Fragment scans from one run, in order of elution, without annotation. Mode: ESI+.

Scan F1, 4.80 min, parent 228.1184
Ion m/z:
95.088 97.108 105.067 109.103 119.080 119.929 121.108 139.011 140.866 148.037 156.828 156.975 165.064 175.973
relative abundance:
100 35 44 40 32 41 62 66 5 55 22 18 47 40

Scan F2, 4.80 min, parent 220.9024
Ion m/z:
99.000 112.005 113.015 116.927 125.985 127.985 128.992 131.953 135.097 142.018 143.036 144.015 159.072 159.949 161.963 163.960 176.986 178.990
relative abundance:
38 32 25 20 30 24 34 20 20 100 21 20 22 29 46 35 21 20

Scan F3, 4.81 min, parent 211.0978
Ion m/z:
99.951 109.004 120.960 138.962 148.073 151.942 159.944 160.948 168.062 169.181 172.971 174.961 183.101 195.109 202.959 204.963
relative abundance:
33 30 23 42 54 38 48 43 38 38 26 63 48 47 43 100

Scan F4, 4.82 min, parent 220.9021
Ion m/z:
96.981 98.963 99.000 107.049 111.913 112.007 124.978 125.986 126.996 142.017 142.936 144.015 159.948 161.941 161.963 163.962 201.923 202.963
relative abundance:
15 9 51 21 9 25 8 10 43 100 8 17 8 8 25 15 9 9

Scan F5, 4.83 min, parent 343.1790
Ion m/z:
95.083 102.883 130.153 165.171 179.889 183.175 203.899 204.964 220.950 221.909 240.229 241.237 243.235 260.077 260.925 263.914 280.898 296.945
relative abundance:
15 14 19 13 12 28 13 14 13 13 100 35 15 12 14 12 13 13

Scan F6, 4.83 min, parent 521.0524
Ion m/z:
128.060 160.109 189.090 199.071 202.957 204.104 205.090 206.118 217.087 228.066 232.950 236.154 245.081 246.085 256.102 260.130 316.115 317.119
relative abundance:
21 82 39 28 30 25 38 100 32 23 30 21 89 33 22 34 30 27

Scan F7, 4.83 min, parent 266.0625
Ion m/z:
100.992 110.999 115.008 122.951 128.991 138.123 142.018 144.015 144.035 154.999 161.939 163.957 165.965 172.939 178.980 223.144 250.124
relative abundance:
18 28 37 17 31 30 100 81 26 11 17 30 29 23 23 29 13

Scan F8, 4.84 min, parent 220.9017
Ion m/z:
99.000 103.071 103.102 107.043 108.985 110.999 112.005 116.931 125.983 126.994 128.989 142.017 144.015 144.090 159.826 159.947 161.961 163.957
relative abundance:
39 11 10 11 12 11 26 18 14 44 17 100 20 11 10 18 44 25

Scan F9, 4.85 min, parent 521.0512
Ion m/z:
112.038 114.938 143.088 160.112 168.173 187.092 188.102 189.089 189.129 205.098 206.113 217.083 245.078 246.088 262.107 288.129 316.117 317.117
relative abundance:
26 31 42 80 26 26 30 31 28 29 86 62 100 49 32 26 38 26

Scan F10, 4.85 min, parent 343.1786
Ion m/z:
109.926 135.044 183.169 184.183 186.921 196.929 207.129 216.930 240.229 241.235 245.884 254.926 276.936 294.944 312.953 313.946 319.998 331.022
relative abundance:
26 19 23 21 23 21 29 28 100 53 29 24 26 23 22 21 22 20

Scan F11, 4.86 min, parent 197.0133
Ion m/z:
101.953 105.065 138.948 138.969 158.959 165.050 166.048 170.065 174.969 183.096
relative abundance:
36 38 100 36 41 45 63 55 36 53

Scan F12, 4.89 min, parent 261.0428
Ion m/z:
164.201 166.923 190.080 192.908 196.084 211.990 230.095 244.936
relative abundance:
5 100 31 37 38 47 47 34

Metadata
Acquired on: maXis
Method: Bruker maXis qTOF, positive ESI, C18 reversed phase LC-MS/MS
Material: natural product library compound MLS001140583
Run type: standard
Dataset: NIH Natural Products Library
